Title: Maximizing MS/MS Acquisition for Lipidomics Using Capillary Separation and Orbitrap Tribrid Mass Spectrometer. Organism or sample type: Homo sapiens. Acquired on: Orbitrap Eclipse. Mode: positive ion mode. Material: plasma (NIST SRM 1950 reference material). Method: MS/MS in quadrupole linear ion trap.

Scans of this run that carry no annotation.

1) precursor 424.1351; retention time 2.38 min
m/z,RA
99.0731,1.00
352.2831,0.14
226.9891,0.06
321.8060,0.04
54.9380,0.04
355.8510,0.04
185.1990,0.04
307.7870,0.04
97.1151,0.04
281.9830,0.03
56.8950,0.03
163.9641,0.03
204.1770,0.03
388.3850,0.02

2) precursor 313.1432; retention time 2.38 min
m/z,RA
139.1120,1.00
203.0350,0.90
90.9921,0.74
226.1180,0.58
148.9931,0.56
121.0611,0.55
54.9100,0.52
92.0001,0.45
71.0620,0.36
81.0250,0.33
150.0061,0.30
225.1861,0.29
185.0520,0.27
93.0990,0.21

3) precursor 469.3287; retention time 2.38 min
m/z,RA
451.1221,1.00
329.2960,0.95
210.2271,0.92
189.0390,0.72
463.0760,0.61
113.9690,0.51
170.9281,0.50
255.1380,0.47
452.1671,0.45
426.0360,0.39
367.3791,0.38
295.1761,0.37
335.2140,0.33
383.0560,0.32

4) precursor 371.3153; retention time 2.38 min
m/z,RA
286.9550,1.00
73.0121,0.67
91.0650,0.64
355.1411,0.58
356.8820,0.34
129.1390,0.34
111.0080,0.28
303.1040,0.27
130.0011,0.20
285.8990,0.18
169.0891,0.18
285.2240,0.17
284.8490,0.17
151.0081,0.16

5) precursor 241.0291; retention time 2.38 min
m/z,RA
216.0400,1.00
126.1291,0.80
157.8730,0.79
159.9210,0.64
86.0070,0.57
57.0060,0.40
88.0790,0.37
114.1350,0.31
214.1530,0.30
156.9610,0.27
224.0891,0.24
81.0511,0.23
71.0030,0.23
197.0441,0.21

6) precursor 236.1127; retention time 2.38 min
m/z,RA
219.0670,1.00
140.8931,0.42
95.0240,0.36
56.9010,0.26
180.0880,0.19
76.9450,0.10
179.1790,0.09
105.0090,0.08
58.0360,0.08
104.0940,0.07
218.1430,0.05
159.0491,0.04
133.0840,0.03
176.0390,0.03

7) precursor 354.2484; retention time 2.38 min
m/z,RA
86.9120,1.00
58.9350,0.82
103.0680,0.36
101.1280,0.20
166.9501,0.17
225.1950,0.17
56.9650,0.15
301.0741,0.14
224.8320,0.12
111.1360,0.12
272.7461,0.12
271.1581,0.11
319.3881,0.11
69.0240,0.10

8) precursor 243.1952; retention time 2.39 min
m/z,RA
54.8970,1.00
113.0620,0.45
109.0491,0.36
123.0490,0.35
83.0720,0.33
69.0200,0.32
57.0390,0.31
71.0071,0.31
183.0561,0.30
105.1180,0.25
121.1220,0.25
81.0190,0.21
159.0621,0.21
136.9241,0.20

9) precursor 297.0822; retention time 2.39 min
m/z,RA
227.0750,1.00
228.0321,0.87
225.9641,0.87
98.9970,0.49
225.0311,0.41
54.8960,0.37
283.9250,0.36
282.1340,0.26
91.0980,0.24
92.9581,0.23
86.9740,0.22
228.9341,0.20
213.2051,0.17
56.9930,0.17

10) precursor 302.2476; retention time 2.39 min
m/z,RA
98.9840,1.00
213.1250,0.15
102.1200,0.08
54.9321,0.07
141.0450,0.06
163.0070,0.05
57.0240,0.05
105.0131,0.04
202.0060,0.03
161.9751,0.03
85.0091,0.03
123.1050,0.03
284.0400,0.02
151.0200,0.02

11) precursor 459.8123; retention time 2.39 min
m/z,RA
224.9500,1.00
221.0300,0.74
239.1010,0.66
226.0460,0.49
300.0210,0.49
148.9570,0.47
167.0190,0.47
240.1280,0.44
222.1711,0.42
439.9360,0.25
168.0880,0.25
149.9420,0.18
298.8510,0.17
422.0900,0.16

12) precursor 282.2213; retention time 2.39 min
m/z,RA
268.0431,1.00
197.0760,0.65
266.0600,0.46
73.0130,0.43
57.0290,0.36
241.0390,0.35
91.0530,0.33
259.0150,0.23
199.9471,0.22
266.8351,0.21
263.8260,0.21
58.9050,0.21
54.9230,0.19
264.2920,0.19

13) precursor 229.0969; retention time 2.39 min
m/z,RA
109.1290,1.00
108.0371,0.73
99.9550,0.59
70.0950,0.41
212.0851,0.41
57.0720,0.36
155.0660,0.33
147.9620,0.32
149.1480,0.30
112.9950,0.30
88.9851,0.26
156.1651,0.25
202.0180,0.24
193.9571,0.21

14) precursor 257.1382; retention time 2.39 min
m/z,RA
107.9891,1.00
136.0450,0.67
56.9701,0.51
142.0660,0.38
71.0480,0.32
95.1190,0.31
197.1791,0.27
69.0251,0.26
122.1131,0.26
183.1021,0.21
198.9610,0.19
121.1210,0.19
134.9880,0.19
159.2030,0.18

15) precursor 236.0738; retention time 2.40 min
m/z,RA
219.0630,1.00
140.9940,0.48
95.0900,0.43
57.0280,0.26
180.1060,0.19
105.0410,0.13
104.0820,0.11
178.9860,0.08
57.9071,0.07
55.9790,0.06
58.9900,0.04
113.0971,0.03
135.0431,0.03
133.0471,0.03

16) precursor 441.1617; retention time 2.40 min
m/z,RA
98.9960,1.00
352.1540,0.31
315.2680,0.02
423.4580,0.02
418.4460,0.01
183.9950,0.01
388.3310,0.01
143.1250,0.01
128.8461,0.01
381.2550,0.01
269.1720,0.01
156.9750,0.01
329.1460,0.01

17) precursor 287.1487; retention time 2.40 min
m/z,RA
99.0011,1.00
69.0651,0.49
269.2080,0.47
54.8960,0.40
111.0551,0.38
81.0251,0.24
160.8621,0.22
214.9570,0.20
124.8800,0.14
245.0840,0.14
161.9170,0.13
270.9070,0.12
175.0801,0.12
72.9900,0.11

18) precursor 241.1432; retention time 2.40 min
m/z,RA
197.0511,1.00
56.9340,0.34
213.0941,0.27
54.9130,0.27
223.0531,0.25
156.9170,0.25
167.1310,0.17
68.9870,0.16
159.1071,0.16
97.0350,0.15
108.9980,0.13
71.0120,0.11
180.9500,0.11
93.0420,0.11

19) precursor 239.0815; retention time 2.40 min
m/z,RA
239.0811,1.00
221.0250,0.57
91.0631,0.32
89.0520,0.20
73.0230,0.16
56.9540,0.13
123.1210,0.12
105.0080,0.10
95.0320,0.10
109.1001,0.07
68.9721,0.06
133.1470,0.06
163.0471,0.06
193.2151,0.05

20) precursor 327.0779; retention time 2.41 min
m/z,RA
98.9410,1.00
174.8810,0.11
221.9540,0.05
239.9200,0.04
176.9190,0.03
91.0230,0.03
239.1531,0.02
220.9621,0.02
311.0641,0.02
283.1350,0.02
213.0420,0.02
125.0910,0.02
105.0400,0.02
269.0571,0.02

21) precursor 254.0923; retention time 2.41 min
m/z,RA
236.1261,1.00
56.9320,0.76
95.0260,0.52
85.0560,0.50
99.0091,0.45
226.2120,0.42
161.1100,0.42
123.0930,0.41
138.0670,0.32
142.0151,0.30
96.8870,0.27
95.9851,0.24
163.1140,0.22
172.1731,0.20

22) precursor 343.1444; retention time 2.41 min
m/z,RA
220.1400,1.00
163.1241,0.99
72.9280,0.91
90.9830,0.75
105.0161,0.57
202.1451,0.46
326.8170,0.36
98.9930,0.26
201.8241,0.25
54.9700,0.15
56.9120,0.14
157.0010,0.12
115.1231,0.12
92.0210,0.11

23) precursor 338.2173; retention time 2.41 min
m/z,RA
101.0130,1.00
58.9360,0.19
275.0220,0.13
197.0810,0.13
143.0151,0.11
83.0580,0.09
189.0670,0.07
142.0441,0.07
321.7290,0.07
245.1571,0.07
261.2780,0.06
132.9220,0.06
282.9520,0.06
285.1200,0.06

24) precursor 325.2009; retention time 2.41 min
m/z,RA
56.9660,1.00
307.2410,0.64
68.9680,0.56
109.1001,0.50
121.0871,0.45
225.1040,0.45
83.0230,0.44
85.0121,0.43
111.0260,0.43
197.1060,0.39
91.0630,0.37
161.0550,0.37
123.1301,0.37
297.0890,0.37

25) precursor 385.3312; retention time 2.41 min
m/z,RA
225.0441,1.00
239.0600,0.49
221.0990,0.36
99.0611,0.25
299.0341,0.23
149.0891,0.22
227.0190,0.18
91.0450,0.17
166.9171,0.15
295.1320,0.14
73.0201,0.13
281.0481,0.03
159.8740,0.03
216.1321,0.03

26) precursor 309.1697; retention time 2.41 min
m/z,RA
59.0051,1.00
122.9420,0.16
56.9660,0.08
116.9660,0.08
273.1771,0.04
111.0021,0.04
135.0841,0.03
165.1031,0.03
101.0960,0.03
71.0850,0.03
172.9771,0.02
125.0270,0.02
171.1661,0.02
213.1551,0.02

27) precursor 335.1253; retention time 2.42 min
m/z,RA
318.2200,1.00
149.0131,0.87
307.9741,0.65
299.9691,0.62
209.1011,0.60
100.1260,0.48
194.9110,0.39
85.0260,0.37
242.1470,0.34
214.9801,0.33
273.3100,0.31
149.9260,0.30
154.8191,0.30
177.0701,0.29

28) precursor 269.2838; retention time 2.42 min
m/z,RA
99.0171,1.00
54.9290,0.26
57.0760,0.08
80.9901,0.06
83.1080,0.05
68.9720,0.04
125.0040,0.03
109.0670,0.03
85.1100,0.03
78.9950,0.03
195.1081,0.03
122.9601,0.02
95.0980,0.02
93.0421,0.02

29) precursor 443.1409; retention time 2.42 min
m/z,RA
203.1371,1.00
185.1131,0.24
139.0710,0.11
71.0650,0.11
57.0310,0.07
240.0330,0.05
121.0541,0.04
239.1510,0.04
315.2740,0.03
203.7930,0.03
222.0060,0.02
221.0340,0.02
166.9960,0.02
157.0430,0.02

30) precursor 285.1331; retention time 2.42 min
m/z,RA
285.1330,1.00
99.0740,0.59
268.8680,0.44
56.9950,0.42
269.2641,0.32
143.0991,0.26
62.9100,0.22
216.1680,0.20
243.9431,0.17
144.0181,0.17
70.9840,0.17
225.0980,0.16
141.9380,0.16
68.9690,0.14

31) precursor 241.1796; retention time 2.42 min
m/z,RA
197.0701,1.00
69.0010,0.48
83.0630,0.42
86.0740,0.39
159.0301,0.38
223.0361,0.34
57.0020,0.34
96.9861,0.30
212.8531,0.26
185.0180,0.26
85.1190,0.26
121.0200,0.26
91.0690,0.26
111.0880,0.24

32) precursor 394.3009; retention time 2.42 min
m/z,RA
376.2940,1.00
150.9401,0.65
337.7930,0.63
377.1940,0.61
213.0781,0.55
250.1470,0.41
336.3400,0.40
271.0450,0.40
375.8770,0.38
329.9920,0.38
195.0911,0.36
148.8481,0.36
245.7731,0.33
340.7631,0.32

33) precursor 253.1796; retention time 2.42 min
m/z,RA
95.1110,1.00
236.0460,0.84
198.1281,0.74
141.0350,0.55
56.9130,0.53
180.1791,0.48
54.9911,0.47
162.0170,0.47
226.0640,0.44
84.9670,0.41
196.0411,0.41
93.0431,0.37
197.0680,0.35
145.0681,0.35

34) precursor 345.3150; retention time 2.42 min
m/z,RA
221.9250,1.00
204.0450,0.85
215.0980,0.71
327.2990,0.42
326.9010,0.35
71.0470,0.33
289.1441,0.31
208.9490,0.29
97.1080,0.26
92.9740,0.26
246.1731,0.25
206.9471,0.23
110.9941,0.22
149.1330,0.21

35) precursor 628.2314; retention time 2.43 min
m/z,RA
299.0660,1.00
227.0160,0.98
241.1151,0.96
239.1371,0.93
223.0870,0.91
297.0630,0.66
371.2060,0.56
372.2000,0.51
295.2220,0.45
496.5500,0.44
295.8950,0.38
225.1020,0.37
583.1910,0.37
355.4320,0.37

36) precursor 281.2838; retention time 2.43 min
m/z,RA
267.0380,1.00
91.0301,0.63
95.0190,0.23
73.0370,0.22
150.8790,0.20
149.0770,0.20
109.0600,0.18
97.0600,0.17
123.1531,0.17
80.9730,0.14
85.0190,0.13
121.1510,0.13
56.9950,0.11
165.1340,0.10

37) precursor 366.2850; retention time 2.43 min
m/z,RA
101.0461,1.00
58.9531,0.52
56.9240,0.34
237.0080,0.23
331.1641,0.19
117.0680,0.17
80.9830,0.14
321.2090,0.12
164.1811,0.11
274.1451,0.11
114.9570,0.10
147.1870,0.10
211.2520,0.10
225.1201,0.09

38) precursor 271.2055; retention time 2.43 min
m/z,RA
142.0070,1.00
229.0620,0.97
88.0880,0.61
56.9880,0.53
71.0471,0.53
98.9390,0.52
97.0131,0.43
69.0230,0.40
252.9001,0.37
196.8490,0.37
83.0781,0.36
189.2050,0.35
84.9130,0.35
173.0941,0.35

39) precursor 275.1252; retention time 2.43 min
m/z,RA
257.0720,1.00
149.1600,0.72
71.0940,0.70
56.9640,0.67
197.1830,0.66
163.0620,0.61
201.1730,0.53
109.0220,0.53
106.8980,0.50
133.0440,0.49
161.1011,0.47
173.0901,0.45
118.9990,0.44
123.0871,0.42

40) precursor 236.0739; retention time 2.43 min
m/z,RA
181.9120,1.00
163.8870,0.89
122.1270,0.89
221.0880,0.84
87.1221,0.54
220.1121,0.48
59.0110,0.46
95.1150,0.45
210.2511,0.34
124.0850,0.27
192.1260,0.25
107.0560,0.24
173.9561,0.22
122.9551,0.20

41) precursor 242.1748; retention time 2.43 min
m/z,RA
86.0470,1.00
157.9821,0.56
159.9691,0.51
175.9330,0.51
87.9720,0.34
224.1351,0.34
216.2160,0.30
215.8470,0.27
213.9950,0.25
199.9361,0.25
198.1390,0.20
154.9591,0.17
71.0770,0.17
73.0510,0.16

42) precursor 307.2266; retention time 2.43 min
m/z,RA
120.9830,1.00
213.1340,0.30
98.9970,0.14
59.0260,0.14
288.9301,0.10
149.1081,0.09
56.9331,0.09
99.9841,0.08
261.1420,0.07
109.0520,0.07
177.0760,0.06
162.9600,0.06
125.1100,0.06
85.0810,0.05

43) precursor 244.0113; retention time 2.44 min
m/z,RA
82.9641,1.00
54.9261,0.78
159.9521,0.25
73.0051,0.23
84.9620,0.11
111.9171,0.09
215.9310,0.07
157.8370,0.07
131.9890,0.06
130.0070,0.06
57.9450,0.05
226.2781,0.05
57.0160,0.04
180.1811,0.04

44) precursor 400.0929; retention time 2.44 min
m/z,RA
259.0040,1.00
215.1900,0.44
240.9991,0.38
300.2760,0.19
86.1180,0.16
101.0471,0.14
213.9070,0.12
166.9191,0.11
198.9030,0.11
214.7971,0.10
54.9840,0.09
182.9001,0.08
212.9520,0.07
111.0460,0.07

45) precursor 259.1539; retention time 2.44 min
m/z,RA
158.9330,1.00
215.2110,0.58
212.9801,0.49
129.0201,0.47
214.8540,0.46
196.9980,0.41
167.0610,0.40
80.9810,0.29
98.9880,0.28
141.9800,0.28
156.9470,0.27
203.1931,0.27
182.8330,0.26
161.0540,0.24

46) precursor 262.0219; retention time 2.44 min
m/z,RA
245.0121,1.00
216.8860,0.90
163.0400,0.80
95.0720,0.68
109.0790,0.63
160.9731,0.60
56.9170,0.58
137.0980,0.49
221.0421,0.39
218.0151,0.38
219.0170,0.35
217.1910,0.35
80.9800,0.33
207.0631,0.32

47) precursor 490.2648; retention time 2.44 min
m/z,RA
99.0830,1.00
420.0041,0.19
167.1231,0.16
401.7960,0.12
419.3501,0.11
428.1021,0.08
472.0370,0.08
402.3410,0.07
349.2780,0.07
454.3080,0.07
210.1921,0.06
213.1071,0.05
326.1410,0.05
347.2400,0.05

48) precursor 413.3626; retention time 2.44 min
m/z,RA
301.1740,1.00
110.9501,0.47
71.0690,0.38
101.0930,0.35
188.9520,0.34
129.1160,0.33
85.0711,0.31
384.9790,0.24
395.2981,0.23
203.1640,0.23
213.1131,0.18
171.1161,0.17
331.6720,0.14
210.8990,0.14

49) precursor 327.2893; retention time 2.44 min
m/z,RA
98.9480,1.00
232.9750,0.34
174.9731,0.17
251.0530,0.14
152.9370,0.13
56.9430,0.11
95.0480,0.10
229.0450,0.10
228.0880,0.06
309.0361,0.06
215.0210,0.06
152.0300,0.05
213.1171,0.05
68.9981,0.04

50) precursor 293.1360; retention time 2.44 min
m/z,RA
101.1171,1.00
123.1450,0.18
58.9501,0.17
148.9610,0.12
56.9910,0.09
247.0371,0.09
137.0920,0.09
219.1580,0.09
181.0970,0.09
193.0990,0.08
170.9400,0.07
121.0721,0.07
209.2040,0.07
155.0400,0.07

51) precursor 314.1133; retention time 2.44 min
m/z,RA
225.1331,1.00
91.0341,0.88
54.9810,0.85
92.0390,0.49
80.9930,0.48
148.9910,0.39
149.9931,0.29
98.9731,0.13
226.0401,0.09
79.0520,0.05
153.0540,0.05
56.9750,0.05
100.0100,0.02
82.9491,0.02

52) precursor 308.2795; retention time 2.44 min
m/z,RA
59.0021,1.00
123.0590,0.12
56.9060,0.09
117.0370,0.07
95.0930,0.04
99.1140,0.04
70.9940,0.03
137.0750,0.03
291.2610,0.03
83.1080,0.03
68.9780,0.03
121.1481,0.03
189.0990,0.03
165.1401,0.02

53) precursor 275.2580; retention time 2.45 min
m/z,RA
257.1741,1.00
56.9061,0.59
81.0841,0.56
135.0061,0.51
123.0741,0.42
92.8800,0.42
199.1370,0.37
68.8830,0.36
186.9900,0.31
105.0840,0.31
175.1130,0.29
173.2200,0.29
256.7861,0.27
163.0461,0.27

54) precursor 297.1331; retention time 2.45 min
m/z,RA
228.0430,1.00
225.9751,0.67
226.8950,0.43
90.9130,0.42
73.0440,0.34
54.9840,0.32
98.9940,0.31
281.9110,0.27
283.9731,0.25
69.0491,0.22
57.0020,0.18
74.9651,0.18
230.1030,0.16
227.2810,0.15

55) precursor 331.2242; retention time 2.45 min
m/z,RA
99.0080,1.00
107.9901,0.45
228.9090,0.19
271.1230,0.18
176.8571,0.11
109.0161,0.09
149.9580,0.07
73.0490,0.07
203.2480,0.06
174.9740,0.06
121.0371,0.06
95.1090,0.06
54.9251,0.05
117.0520,0.05

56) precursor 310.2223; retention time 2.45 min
m/z,RA
101.0191,1.00
58.9980,0.73
57.0121,0.30
265.1471,0.23
59.9810,0.17
293.0011,0.12
149.0420,0.12
225.0560,0.09
68.9400,0.08
88.0140,0.08
123.0450,0.07
177.2141,0.07
275.0781,0.07
123.9440,0.06

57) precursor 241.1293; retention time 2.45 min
m/z,RA
196.9881,1.00
156.9170,0.59
212.9390,0.53
215.0100,0.32
83.0680,0.30
222.8630,0.26
56.9050,0.25
55.0241,0.23
86.0270,0.23
85.0500,0.18
141.0220,0.17
71.0321,0.17
159.0350,0.17
68.9340,0.16

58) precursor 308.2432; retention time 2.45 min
m/z,RA
101.0480,1.00
121.0190,0.47
56.9530,0.44
58.9300,0.39
249.2490,0.16
248.8910,0.16
122.0560,0.12
224.8991,0.12
214.1390,0.12
147.0620,0.11
290.2930,0.11
97.0621,0.11
73.0560,0.10
205.9600,0.10

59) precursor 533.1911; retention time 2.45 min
m/z,RA
239.0121,1.00
221.0650,0.84
222.0211,0.67
239.8450,0.59
226.0091,0.48
166.9861,0.42
299.0641,0.41
148.9970,0.40
225.0970,0.39
299.9150,0.37
240.1830,0.35
226.9750,0.27
369.9271,0.24
296.0330,0.16

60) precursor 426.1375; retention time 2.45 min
m/z,RA
203.1380,1.00
139.1091,0.27
185.1080,0.25
71.0640,0.14
121.0920,0.11
56.9841,0.09
81.0020,0.03
97.0990,0.03
149.0600,0.03
157.1250,0.02
111.0860,0.02
167.0251,0.02
203.8930,0.02
69.0770,0.01

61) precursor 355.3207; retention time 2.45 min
m/z,RA
285.0091,1.00
72.9901,0.73
90.9621,0.72
268.9200,0.21
87.0950,0.05
67.0401,0.04
56.9631,0.03
92.9730,0.03
337.1371,0.03
109.0240,0.03
171.0761,0.02
88.0360,0.02
97.0991,0.02
198.9700,0.02

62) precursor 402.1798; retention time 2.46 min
m/z,RA
225.9541,1.00
99.0061,0.97
296.1510,0.86
225.0350,0.85
240.0750,0.73
239.0270,0.65
222.1171,0.53
299.9990,0.49
221.0930,0.41
100.0130,0.34
149.0200,0.30
149.9650,0.23
166.9810,0.22
314.1770,0.20

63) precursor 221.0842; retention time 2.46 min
m/z,RA
148.9950,1.00
91.0991,0.24
93.0390,0.12
74.9820,0.09
209.0231,0.08
205.0570,0.05
121.1520,0.05
92.0360,0.05
163.1190,0.04
56.9450,0.04
107.1321,0.04
176.9170,0.03
59.0880,0.03
123.0530,0.03

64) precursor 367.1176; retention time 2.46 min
m/z,RA
244.0040,1.00
59.0030,0.29
225.8190,0.27
84.9520,0.21
56.9260,0.13
289.3050,0.12
157.1491,0.09
185.0660,0.08
321.0200,0.08
348.8440,0.08
338.6830,0.08
117.1210,0.07
290.3480,0.07
121.0800,0.07

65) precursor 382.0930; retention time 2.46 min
m/z,RA
241.0150,1.00
196.8801,0.49
163.9710,0.34
322.1230,0.17
97.0000,0.16
258.8380,0.15
212.8471,0.13
346.9960,0.11
135.0321,0.11
236.0740,0.10
328.1660,0.10
210.2540,0.10
84.1050,0.09
364.1920,0.09

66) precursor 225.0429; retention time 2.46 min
m/z,RA
54.9460,1.00
83.0090,0.54
73.0171,0.20
208.9841,0.07
123.0650,0.04
121.0921,0.04
95.0660,0.03
56.9421,0.03
81.0730,0.02
69.0480,0.02
111.1370,0.02
108.9830,0.02
93.0870,0.02
149.0650,0.02

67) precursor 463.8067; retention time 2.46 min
m/z,RA
361.0060,1.00
431.1070,0.35
359.0310,0.20
407.7220,0.14
222.9041,0.11
342.8850,0.09
73.0750,0.09
166.8870,0.09
360.2261,0.09
149.1221,0.08
150.9880,0.08
168.9660,0.07
343.2120,0.06
367.9010,0.06

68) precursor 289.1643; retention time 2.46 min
m/z,RA
98.9481,1.00
271.1030,0.72
71.0650,0.37
120.9950,0.35
135.0630,0.28
97.1170,0.27
175.0341,0.27
119.0510,0.26
68.9251,0.26
201.1431,0.25
172.9911,0.24
107.1281,0.23
137.0720,0.23
54.9391,0.23

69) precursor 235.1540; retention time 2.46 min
m/z,RA
235.1550,1.00
179.0970,0.44
57.0101,0.43
217.1331,0.04
122.9930,0.04
95.0650,0.03
101.0611,0.02
175.1190,0.02
133.0750,0.02
108.9920,0.02
189.0380,0.02
218.0840,0.02
119.1231,0.02
193.0371,0.02

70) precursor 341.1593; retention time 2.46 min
m/z,RA
163.0421,1.00
90.9670,0.78
105.1131,0.72
72.9940,0.59
56.9310,0.35
326.9030,0.33
220.0730,0.32
325.2690,0.22
74.9601,0.19
92.9080,0.18
240.1051,0.18
123.0920,0.14
324.9590,0.13
231.2310,0.13

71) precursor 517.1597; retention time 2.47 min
m/z,RA
225.0120,1.00
221.0650,0.91
239.0690,0.63
91.1110,0.23
227.0451,0.17
73.0171,0.13
354.9271,0.09
133.1181,0.08
182.9511,0.08
295.0610,0.07
275.1511,0.07
449.6980,0.06
446.0020,0.06
425.0221,0.06

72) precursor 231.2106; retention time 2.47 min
m/z,RA
109.0530,1.00
213.1470,0.87
120.9361,0.56
57.0410,0.52
97.0721,0.50
105.0391,0.48
160.9990,0.43
174.9361,0.43
71.0621,0.42
203.0731,0.42
69.0130,0.41
119.0681,0.40
133.0220,0.39
107.0910,0.38

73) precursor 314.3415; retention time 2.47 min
m/z,RA
91.0940,1.00
92.0461,0.54
225.0650,0.49
148.9520,0.36
149.8880,0.30
81.0500,0.22
99.1060,0.07
56.9360,0.05
226.0340,0.04
79.0390,0.03
224.0600,0.02
84.9980,0.02
83.0841,0.02
152.9240,0.01

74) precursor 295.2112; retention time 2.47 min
m/z,RA
225.0331,1.00
73.0340,0.22
90.9641,0.22
226.9610,0.16
56.9850,0.04
229.0181,0.02
221.1221,0.02
137.0480,0.01
175.1560,0.01

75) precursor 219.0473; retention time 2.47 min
m/z,RA
91.0670,1.00
72.9560,0.99
92.0871,0.59
73.9861,0.50
204.0460,0.45
95.0810,0.08
87.0841,0.08
96.0770,0.07
143.9530,0.06
74.9720,0.05
166.0841,0.04
176.1540,0.04
105.1360,0.04
208.0001,0.04

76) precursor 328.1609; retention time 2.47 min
m/z,RA
98.9540,1.00
240.0180,0.18
174.9130,0.08
222.0350,0.07
239.1100,0.06
225.9991,0.05
177.1420,0.03
128.9621,0.03
56.9220,0.03
220.9921,0.02
251.0191,0.02
85.0200,0.02
187.0710,0.02
311.1570,0.02

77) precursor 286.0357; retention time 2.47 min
m/z,RA
98.9611,1.00
111.1440,0.75
269.1991,0.52
69.0420,0.48
125.0100,0.48
54.9250,0.29
270.8990,0.27
161.0680,0.26
113.0191,0.25
228.9880,0.22
95.0220,0.21
83.0440,0.21
161.8430,0.21
62.9730,0.20

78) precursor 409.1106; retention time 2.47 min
m/z,RA
229.9660,1.00
229.1451,0.32
271.9410,0.26
350.2200,0.25
100.9750,0.15
272.6960,0.13
331.8690,0.12
94.9250,0.12
270.9870,0.12
271.3020,0.10
114.9021,0.09
296.8110,0.09
341.7800,0.09
254.1870,0.08

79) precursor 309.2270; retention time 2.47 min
m/z,RA
239.0621,1.00
221.0780,0.78
224.9360,0.30
72.9550,0.19
91.0191,0.18
225.2711,0.11
226.8210,0.07
56.9680,0.06
293.1120,0.04
85.1140,0.03
83.0300,0.03
149.0981,0.02
265.0231,0.02
71.0370,0.02

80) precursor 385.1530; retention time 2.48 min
m/z,RA
227.0520,1.00
225.0081,0.60
240.9940,0.49
221.0930,0.28
148.9851,0.27
225.9970,0.26
223.1080,0.25
239.0511,0.25
298.8570,0.23
301.1960,0.21
72.9771,0.19
167.0120,0.19
296.9510,0.15
90.9930,0.13

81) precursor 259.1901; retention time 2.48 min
m/z,RA
158.9521,1.00
214.9900,0.84
57.0150,0.65
129.0811,0.59
147.1030,0.53
111.0200,0.53
175.0820,0.51
156.9440,0.47
160.9221,0.44
99.0310,0.42
109.0990,0.39
101.1330,0.39
120.8821,0.36
85.9990,0.35

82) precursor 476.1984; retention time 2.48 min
m/z,RA
372.0150,1.00
300.1880,0.65
223.1460,0.55
226.9600,0.53
241.0010,0.48
149.0830,0.40
241.9391,0.36
226.0650,0.36
298.2610,0.34
220.9590,0.34
222.1450,0.33
297.2190,0.33
294.9530,0.31
301.2661,0.30

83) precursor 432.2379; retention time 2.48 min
m/z,RA
119.0620,1.00
135.0070,0.40
361.9881,0.18
414.0220,0.17
99.0110,0.10
73.0940,0.08
89.0610,0.07
415.2111,0.07
361.4350,0.06
133.0100,0.06
95.0561,0.06
91.0860,0.05
111.0741,0.05
68.9130,0.04

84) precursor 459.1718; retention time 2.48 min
m/z,RA
149.0280,1.00
226.0640,0.98
225.0110,0.95
239.0860,0.83
239.9951,0.78
300.0680,0.77
167.0330,0.76
221.1490,0.66
222.0461,0.59
298.9911,0.52
168.0301,0.44
150.0530,0.25
73.0210,0.24
92.1020,0.23

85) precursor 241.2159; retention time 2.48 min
m/z,RA
196.9590,1.00
222.9660,0.29
157.0370,0.29
86.0170,0.24
56.9411,0.21
55.0111,0.20
213.0240,0.19
68.9940,0.17
105.0851,0.17
141.1140,0.16
158.9731,0.15
95.0031,0.14
97.1150,0.13
85.0300,0.12

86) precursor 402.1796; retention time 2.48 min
m/z,RA
227.1160,1.00
298.0721,0.94
148.9971,0.91
70.9550,0.76
223.1111,0.69
241.0200,0.69
241.9491,0.65
222.2500,0.59
226.0341,0.58
228.0241,0.53
239.0440,0.51
56.9430,0.43
300.9840,0.41
296.9510,0.32

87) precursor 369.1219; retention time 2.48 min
m/z,RA
285.9990,1.00
128.9901,0.75
111.1100,0.55
91.0120,0.54
73.0011,0.49
101.0300,0.49
301.9771,0.43
356.1230,0.41
147.0291,0.36
129.9830,0.25
148.9420,0.24
74.0180,0.22
284.8210,0.21
150.0170,0.20

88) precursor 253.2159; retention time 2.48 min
m/z,RA
98.9260,1.00
197.0600,0.83
141.0400,0.72
56.9970,0.63
179.0850,0.54
96.9850,0.42
123.0420,0.38
195.1030,0.34
81.0170,0.32
95.0160,0.30
225.0851,0.30
85.0590,0.27
235.0761,0.27
83.1041,0.25

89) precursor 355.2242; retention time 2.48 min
m/z,RA
284.9710,1.00
72.9891,0.61
90.9811,0.53
268.9791,0.16
56.9670,0.05
74.9010,0.04
101.0651,0.02
337.3020,0.02
267.0531,0.02
95.0380,0.02
277.2090,0.02
67.0270,0.02
86.0900,0.02
199.0300,0.02

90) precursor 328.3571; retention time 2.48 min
m/z,RA
239.0901,1.00
221.0330,0.69
225.0450,0.18
57.0640,0.15
99.0600,0.12
234.0610,0.09
72.9480,0.08
230.1050,0.05
97.0040,0.05
71.0080,0.05
311.0160,0.04
153.0440,0.04
68.9430,0.03
282.0630,0.03

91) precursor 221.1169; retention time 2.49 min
m/z,RA
148.9521,1.00
91.0820,0.25
73.0590,0.23
93.0660,0.13
74.9110,0.09
176.9890,0.07
123.1160,0.05
209.0090,0.05
121.0490,0.05
91.9910,0.04
135.0460,0.03
107.0650,0.03
139.0740,0.03
163.0910,0.03
